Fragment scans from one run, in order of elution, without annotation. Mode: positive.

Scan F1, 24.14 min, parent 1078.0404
733.5192 100
635.5413 86
120.9661 62
465.4887 47
1059.6879 42
910.6519 32
106.9736 31
737.6888 30
614.8286 30
114.9776 30
1005.3666 28
663.4917 27
313.1185 27

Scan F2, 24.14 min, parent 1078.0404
733.5930 100
732.6251 32
635.5823 22
731.6987 12
734.5645 11
466.6538 11
1059.8732 9
1060.8801 6
1031.0216 6
715.6061 4
794.6373 3
685.9011 3
889.8557 2
767.6038 2
769.6943 2
1001.0073 2

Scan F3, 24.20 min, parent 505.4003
496.9182 100
487.4132 30
488.4017 14
445.2466 11
407.2214 11
253.1068 10
447.1357 8
497.7000 8
470.2093 6
448.0399 5
443.3025 5
387.2947 5
408.3506 5
320.1733 4
361.2553 4
207.2229 4
362.2062 4
449.3452 4
469.2599 4
249.1878 4
379.1856 3
446.1342 3

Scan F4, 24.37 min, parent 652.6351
635.5268 100
634.7260 100
594.6055 23
311.3810 23
592.5027 18
297.2910 17
593.2955 12
309.3564 10
385.3799 10
568.2698 8
579.3126 7
567.0068 7
452.2673 7
523.5007 7
350.1495 5
644.4452 5
397.3512 5
591.4545 5
595.4441 5
596.5183 5
377.7993 4
464.2872 4

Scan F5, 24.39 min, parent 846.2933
221.0850 100
225.0435 54
149.0453 40
281.0521 38
239.0957 27
299.0624 24
295.1040 24
207.0330 21
147.0661 14
355.0709 11
369.1228 7
209.0124 4
167.0557 4
341.0188 3
285.0106 2

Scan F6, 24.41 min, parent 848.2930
221.0848 100
225.0434 56
149.0452 48
281.0519 33
239.0956 31
222.0855 25
207.0329 23
223.0813 22
299.0625 21
295.1037 18
147.0661 18
283.0493 14
282.0528 13
226.0435 13
227.0400 12
240.0959 7
296.1044 7
355.0703 7
301.0603 6
208.0330 6
209.0125 6
297.1019 5

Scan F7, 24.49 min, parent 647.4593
647.4606 100
441.2931 13
347.1783 4
591.3986 3
442.2967 2
385.2303 2
403.2410 1
592.4020 1
189.1645 1
147.1174 1
291.1153 1

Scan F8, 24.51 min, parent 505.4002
496.8187 100
487.4032 58
497.4432 54
488.4161 33
447.2990 18
253.0695 17
446.2580 13
445.2519 12
459.4666 9
420.0996 9
417.2428 8
443.3291 8
431.3404 7
421.2134 7
408.8689 7
427.8086 6
318.7376 6
177.1808 6
242.2900 6
418.1602 5
463.1221 5
386.3719 5

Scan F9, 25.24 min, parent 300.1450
282.1569 100
283.2228 92
240.0552 34
281.1072 26
245.0948 25
215.0059 22
241.1226 17
259.1106 17
258.0990 12
237.1268 11
106.1010 11
272.1860 10
226.1472 9
126.1632 9
180.2179 9
242.1292 8
200.2474 8
198.0937 7
197.1891 6

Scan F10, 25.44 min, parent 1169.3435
1152.8046 100
1151.7826 37
1112.5420 22
1113.5258 22
1134.6116 19
1144.1068 17
1156.3511 14
1107.4698 12
1142.0107 12
1085.3157 11
850.5178 11
707.4678 10
1114.5280 10
1109.7878 9
543.2636 8
932.7413 8
1153.4740 8
1106.6558 7
734.7019 7
1052.3710 7
528.6135 7
1149.7112 7

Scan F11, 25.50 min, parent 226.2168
100.0646 100
86.0787 83
166.1182 57
167.1469 52
141.0701 42
208.1104 24
123.1069 17
209.1482 14
140.0887 13
169.1690 8
150.1814 8
184.0711 7
180.1525 5
127.1286 3
143.1581 3
194.2320 3
126.1615 3
155.1269 3
57.9657 2
190.1636 2
185.0016 2

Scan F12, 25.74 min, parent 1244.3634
1227.8805 100
1226.9476 88
1228.8392 40
1186.9365 30
1185.3854 29
1209.9939 26
1199.1842 24
1087.4376 22
981.7059 21
1188.3932 19
1216.3876 18
917.3645 17
1069.3118 17
1213.8877 16
1208.9495 15
1187.7228 15
1190.1621 15
1117.7921 13
1158.2233 13
1214.8783 13
1203.6294 12
1206.2379 11

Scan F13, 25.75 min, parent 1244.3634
1226.0652 100
1227.0631 76
1195.1683 15
1204.7517 13
1211.9747 9
1112.9659 9
1207.1149 7
1111.7957 7
1114.7981 7
1216.9631 7
1159.8070 6
1208.6530 6
1172.0304 6
1213.7235 6
1162.1079 5
1060.9551 5
282.3132 5
1190.6270 5
1188.3092 5
599.3622 4
645.2641 4
1196.7479 4

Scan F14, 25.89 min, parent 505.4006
497.0481 100
505.3977 78
487.4581 43
253.0656 17
445.2453 16
488.4339 13
447.2518 12
320.1940 5
393.2061 4
469.3785 4
221.2038 4
463.4008 4
431.2878 4
457.8245 4
421.0282 3
375.2159 3
449.3338 3
448.6932 3
460.2184 3
307.2424 3
489.2318 3
355.9512 3

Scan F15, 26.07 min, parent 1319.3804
1301.2723 100
1280.2104 82
1203.2135 71
1097.6100 56
1286.1340 47
1302.9103 40
1271.0339 39
1111.6896 35
1234.1154 25
1254.6208 25
1260.0366 24
573.3338 23
1162.0366 22
1262.2457 19
1282.7891 18
1077.9390 17
1225.6438 15
1279.1326 15
929.7786 15
1229.6844 14
969.8976 13
1006.9480 13

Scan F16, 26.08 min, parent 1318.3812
639.6662 100
1282.1626 94
1304.9303 90
1232.9628 86
1036.5348 79
1278.1094 73
1300.0372 70
1104.4564 69
1234.0314 67
1185.9364 66
1288.0732 65
1302.0551 52
1015.8493 48
1280.1910 44
675.1746 43
714.7428 38
1214.0299 37
1268.9308 30
1316.2710 22

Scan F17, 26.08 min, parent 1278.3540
355.0376 100
429.0594 86
356.0812 49
503.0640 49
430.0529 47
281.0211 42
431.0146 35
357.0534 32
504.1580 32
340.9818 27
1261.2764 27
505.2033 25
282.0946 16
283.0907 14
266.9880 13
1260.2903 12
415.0624 11
325.0610 10
342.0921 9
299.1368 9
343.0767 8
295.0854 6

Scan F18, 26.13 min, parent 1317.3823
1298.8823 100
1299.9435 35
1261.9839 22
969.6882 22
579.2727 20
922.6870 18
1089.4780 16
1254.6472 15
606.5524 15
1272.5273 15
1251.7507 14
1061.6790 14
503.4215 12
1226.9720 11
1113.5739 10
1140.8018 10
967.6934 9
1144.8822 7
1301.0336 6
1183.7036 6
505.1295 5
1232.3621 4

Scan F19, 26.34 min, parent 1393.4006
1375.3373 100
1357.0330 62
1341.9554 57
1350.7950 52
1031.4338 46
1015.9902 45
1348.8901 45
1018.0839 41
1328.5657 38
1335.2533 36
1379.8693 33
1297.8853 31
671.5630 29
1338.8662 29
1357.9019 28
1333.1522 16
1065.9561 7
691.1685 7

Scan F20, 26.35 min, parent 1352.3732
429.1024 100
355.0620 89
430.0764 41
340.9948 35
503.0898 35
431.1379 34
356.1494 29
281.0178 22
505.1035 20
357.0773 19
504.1642 19
1335.2833 15
342.0594 15
325.0639 13
282.0251 9
327.0491 8
415.0312 7
369.1108 7
1334.1018 7
359.0441 6
343.1100 6
1319.3020 5

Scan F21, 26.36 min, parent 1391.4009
1326.2480 100
1374.0681 97
1255.9362 78
1218.7799 65
1354.2205 58
1373.0801 56
1330.8647 52
813.7455 49
1329.5347 47
898.1450 46
607.5018 45
1172.6898 42
1067.9436 40
1312.8547 37
1137.1356 35
1043.9308 31
1088.9305 25
1344.1075 25
312.7612 22
664.1892 19
1202.9313 14

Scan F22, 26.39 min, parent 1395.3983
1378.0763 100
1359.0039 53
1144.0150 53
1346.8213 38
1385.7775 32
1040.9114 32
1055.9873 32
1237.5553 32
1265.1078 29
1359.7704 27
1337.9071 25
1333.1136 24
1262.7216 24
1375.8157 23
1251.8896 20
891.7766 20
1336.0469 19
1164.7721 17
1003.6974 16
999.8585 14
1089.6873 13
1273.3416 12

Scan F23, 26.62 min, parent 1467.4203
1309.1324 100
1086.8882 98
1394.0261 78
1004.0294 73
1449.9794 69
1294.8668 63
1300.1340 57
795.7407 45
1423.0793 38
1420.6506 37
1320.0079 35
1416.2565 32
1227.1488 31
1382.5797 30
1401.8075 29
1410.2615 29
1419.1772 24
1416.9479 17
1411.8184 14

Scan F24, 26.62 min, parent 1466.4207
1447.0012 100
1318.8911 95
716.8032 89
1091.1523 75
1406.4730 62
559.2157 60
1400.0607 55
1157.0132 50
1408.6069 50
1448.9014 49
983.9154 45
1157.9777 41
1237.5690 40
1220.1038 38
1430.4906 37
1206.7021 34
1291.4666 34
1397.0099 33
1058.4802 30
1222.5104 26
1306.7549 17
1206.0289 16

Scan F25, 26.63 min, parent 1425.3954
429.0822 100
355.0689 90
503.0526 64
340.9585 42
430.0652 42
431.1765 35
356.0715 27
504.1784 22
505.2204 19
357.0942 17
342.0537 16
414.9844 15
324.9538 15
326.9775 14
1408.6901 8
1409.4580 7
1393.2662 7
369.1640 7
343.0598 6
1392.5497 6
295.0194 5
579.1520 5

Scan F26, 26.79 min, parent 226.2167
100.0982 100
86.1205 85
166.1273 78
141.1242 58
168.1214 54
167.1721 49
208.1291 31
123.1066 22
72.1019 16
169.1406 10
209.2529 9
184.1312 8
184.9924 6
180.0658 6
127.1414 5
155.1435 5
152.1321 3
142.0743 3
154.1410 3
191.2264 3
135.9873 2

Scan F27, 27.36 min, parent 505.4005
496.9321 100
488.4280 32
487.2916 31
253.0373 26
445.2679 12
447.1918 9
448.0247 9
477.5580 8
446.4356 8
449.1964 6
429.3821 6
353.2542 5
470.5714 5
291.1803 5
420.3172 5
289.1633 4
273.2316 4
339.2835 4
390.9817 4
384.4413 4
407.2196 4
405.1903 4

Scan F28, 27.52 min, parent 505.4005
496.8124 100
487.3743 40
253.1528 34
497.5090 27
488.4058 25
445.2994 16
389.7277 12
379.3681 10
470.3178 9
447.2771 9
417.3134 9
283.1809 8
469.4828 8
321.0984 8
420.2076 7
461.3002 6
403.3211 6
463.3471 6
446.3264 5
349.1706 5
269.0340 5
311.3029 5

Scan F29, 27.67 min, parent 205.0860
205.0867 100
159.1190 24

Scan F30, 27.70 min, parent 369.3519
243.1899 100
161.1229 70
287.2298 69
233.2088 69
259.2320 60
135.0850 58
147.1219 56
257.2136 54
189.1500 51
203.1823 48
273.2191 42
175.1238 39
215.1497 37
149.1012 33
229.1635 32
219.1869 31
247.2047 24
217.1717 23
205.2018 23
179.1655 20
313.2246 20
95.0534 17

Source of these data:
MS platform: LTQ Velos ETD
This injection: method: lipidomics LC-MS/MS positive mode; run type: pooled QC
Dataset: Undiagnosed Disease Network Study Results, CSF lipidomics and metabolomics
